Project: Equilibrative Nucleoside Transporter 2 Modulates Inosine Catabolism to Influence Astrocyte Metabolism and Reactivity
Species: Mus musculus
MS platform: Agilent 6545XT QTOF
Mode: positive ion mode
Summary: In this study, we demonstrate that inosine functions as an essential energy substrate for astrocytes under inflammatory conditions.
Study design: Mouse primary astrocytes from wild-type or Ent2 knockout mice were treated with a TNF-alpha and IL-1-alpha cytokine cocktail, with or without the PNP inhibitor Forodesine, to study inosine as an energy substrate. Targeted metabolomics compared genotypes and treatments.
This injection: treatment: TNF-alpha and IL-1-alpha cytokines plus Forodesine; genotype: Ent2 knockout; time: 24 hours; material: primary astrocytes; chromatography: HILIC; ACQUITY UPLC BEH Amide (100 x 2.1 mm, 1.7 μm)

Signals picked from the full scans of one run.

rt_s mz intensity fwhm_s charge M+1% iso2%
130 114.893 3.9e2 9 - - -
130 173.081 3.3e2 8 - - -
130 179.106 3.2e2 3 - - -
130 95.049 3.1e2 3 - - -
130 695.343 3.0e2 4 - - -
130 337.141 2.9e2 6 - - -
131 86.990 1.2e3 5 - - -
131 136.062 1.1e3 15 - - -
131 81.070 1.0e3 44 - - -
131 115.076 8.4e2 21 - - -
131 80.050 6.1e2 5 - - -
131 141.091 5.5e2 22 - - -
131 190.016 5.4e2 7 - - -
131 216.032 5.3e2 12 - - -
131 144.011 4.2e2 5 - - -
131 341.181 3.9e2 5 - - -
131 82.945 3.2e2 3 - - -
131 82.029 2.8e2 2 - - -
131 85.028 1.5e3 8 - - -
131 70.065 1.4e3 6 - - -
131 315.112 1.2e3 6 - - -
131 157.043 7.1e2 6 - - -
131 239.186 6.4e2 8 - - -
131 156.048 5.8e2 8 - - -
131 232.128 5.0e2 8 - - -
131 128.035 4.1e2 3 - - -
131 154.034 4.1e2 6 - - -
131 86.006 3.6e2 4 - - -
131 250.985 3.5e2 6 - - -
131 158.027 3.4e2 3 - - -
131 151.113 2.7e2 8 - - -
131 106.066 2.6e2 4 - - -
131 228.194 2.5e2 4 - - -
132 170.044 1.5e3 5 - - -
132 93.070 9.2e2 17 - - -
132 90.037 8.2e2 5 - - -
132 112.895 8.2e2 12 - - -
132 239.046 7.2e2 4 - - -
132 171.059 6.3e2 5 - - -
132 57.034 6.2e2 6 - - -
132 112.022 5.3e2 5 - - -
132 155.107 4.5e2 18 - - -
132 121.064 4.3e2 10 - - -
132 157.086 3.7e2 17 - - -
132 98.006 3.5e2 5 - - -
132 179.079 5.7e2 4 - - -
132 139.032 4.6e2 4 - - -
132 167.089 4.2e2 5 - - -
132 149.059 4.0e2 6 - - -
133 107.049 1.4e3 6 - - -
133 80.948 7.7e2 13 - - -
133 121.101 7.5e2 21 - - -
133 94.040 6.2e2 15 - - -
133 358.206 5.4e2 7 - - -
133 243.040 5.4e2 5 - - -
133 83.050 3.4e2 5 - - -
133 130.050 3.2e2 5 - - -
133 79.054 1.1e3 9 - - -
133 131.049 1.0e3 6 - - -
133 119.035 1.0e3 10 - - -
133 82.065 5.5e2 43 - - -
133 105.070 4.6e2 6 - - -
133 210.050 4.2e2 5 - - -
134 269.088 9.3e2 13 - - -
134 395.042 5.4e2 10 - - -
134 117.057 3.7e2 5 - - -
134 149.096 3.4e2 4 - - -
134 226.180 3.2e2 7 - - -
134 116.071 3.0e2 7 - - -
134 243.131 2.8e2 5 - - -
134 297.154 7.0e2 7 - - -
134 257.068 3.4e2 11 - - -
134 153.138 3.3e2 12 - - -
135 114.066 1.2e3 19 - - -
135 356.034 8.0e2 5 - - -
135 124.085 5.5e2 43 - - -
135 160.095 5.0e2 7 - - -
135 249.060 3.4e2 3 - - -
135 143.073 3.2e2 2 - - -
135 168.065 1.2e3 5 - - -
135 153.091 5.5e2 43 - - -
135 147.988 4.0e2 4 - - -
135 133.085 3.9e2 6 - - -
135 131.070 3.8e2 11 - - -
135 411.017 2.7e2 4 - - -
136 242.125 1.3e3 9 - - -
136 146.060 1.2e3 7 - - -
136 223.976 8.7e2 20 - - -
136 156.077 6.6e2 5 - - -
136 130.065 6.4e2 6 - - -
136 225.080 5.3e2 3 - - -
136 251.982 4.1e2 19 - - -
136 199.108 3.9e2 4 - - -
136 336.104 3.9e2 5 - - -
136 447.344 3.0e2 7 - - -
136 82.914 2.9e2 7 - - -
136 95.060 1.3e3 5 - - -
136 227.095 7.4e2 5 - - -
136 153.059 7.3e2 9 - - -
136 196.053 7.0e2 4 - - -
136 129.102 4.9e2 18 - - -
136 118.065 4.8e2 6 - - -
136 83.085 4.5e2 18 - - -
136 98.070 3.6e2 2 - - -
136 112.089 3.2e2 4 - - -
136 231.025 3.0e2 18 - - -
137 135.030 1.4e3 10 - - -
137 240.043 1.2e3 4 - - -
137 111.080 8.9e2 15 - - -
137 109.064 8.4e2 7 - - -
137 205.097 7.8e2 7 - - -
137 144.080 4.9e2 6 - - -
137 167.069 2.5e2 4 - - -
137 132.080 1.4e3 7 - - -
137 138.066 1.3e3 13 - - -
137 358.136 7.8e2 10 - - -
137 155.071 6.1e2 11 - - -
137 123.117 5.0e2 26 - - -
137 421.328 4.7e2 16 - - -
137 237.193 3.5e2 15 - - -
138 326.091 9.6e2 10 - - -
138 226.107 3.8e2 17 - - -
138 196.169 3.4e2 4 - - -
138 95.049 3.0e2 3 - - -
138 139.075 7.8e2 19 - - -
138 225.131 6.3e2 43 - - -
138 136.075 5.8e2 11 - - -
138 83.050 4.2e2 10 - - -
138 288.288 2.8e2 14 - - -
139 243.129 2.7e2 3 - - -
139 174.038 1.2e3 10 - - -
139 98.975 9.7e2 23 - - -
139 253.128 7.8e2 6 - - -
139 94.065 5.1e2 9 - - -
139 133.104 4.1e2 9 - - -
139 275.110 3.9e2 5 - - -
140 167.107 9.4e2 42 - - -
140 313.051 4.0e2 9 - - -
140 122.096 3.7e2 16 - - -
140 124.025 3.3e2 24 - - -
140 329.157 3.0e2 3 - - -
140 181.123 4.6e2 18 - - -
140 229.028 3.9e2 3 - - -
140 180.102 3.6e2 15 - - -
141 219.043 9.4e2 5 - - -
141 82.998 4.7e2 26 - - -
141 89.042 4.0e2 6 - - -
141 325.165 2.9e2 2 - - -
141 191.049 2.8e2 2 - - -
141 204.116 1.5e3 4 - - -
141 395.089 1.0e3 10 - - -
141 95.024 9.6e2 6 - - -
141 162.021 6.5e2 5 - - -
141 156.048 6.4e2 4 - - -
141 102.001 6.4e2 5 - - -
141 183.102 5.9e2 42 - - -
141 247.056 5.8e2 4 - - -
141 173.075 4.8e2 4 - - -
141 215.137 4.0e2 5 - - -
141 196.143 4.0e2 16 - - -
141 199.983 3.6e2 6 - - -
142 139.123 1.3e3 43 - - -
142 250.080 1.2e3 4 - - -
142 168.011 1.1e3 4 - - -
142 222.084 1.1e3 5 - - -
142 228.098 9.4e2 4 - - -
142 101.071 8.6e2 5 - - -
142 322.022 6.5e2 5 - - -
142 188.037 6.2e2 4 - - -
142 128.070 5.8e2 20 - - -
142 216.080 4.6e2 3 - - -
142 545.144 4.4e2 2 - - -
142 267.041 4.3e2 4 - - -
142 82.914 3.6e2 3 - - -
142 253.025 3.6e2 3 - - -
142 118.122 3.4e2 11 - - -
142 121.040 2.8e2 6 - - -
142 102.091 2.8e2 5 - - -
142 326.004 2.5e2 2 - - -
142 100.040 1.3e3 5 - - -
142 306.049 1.1e3 4 - - -
142 98.006 1.0e3 4 - - -
142 199.054 7.8e2 4 - - -
142 359.127 5.8e2 13 - - -
142 125.096 4.8e2 17 - - -
142 377.184 4.2e2 2 - - -
142 183.079 4.2e2 3 - - -
142 206.090 4.0e2 3 - - -
142 211.071 4.0e2 3 - - -
142 126.001 3.9e2 4 - - -
142 391.284 3.9e2 17 - - -
143 213.032 1.2e3 5 - - -
143 103.039 6.6e2 11 - - -
143 128.016 6.3e2 5 - - -
143 173.037 5.9e2 6 - - -
143 174.124 5.4e2 11 - - -
143 324.006 5.0e2 5 - - -
143 85.065 5.0e2 19 - - -
143 283.054 4.3e2 4 - - -
143 126.055 3.9e2 7 - - -
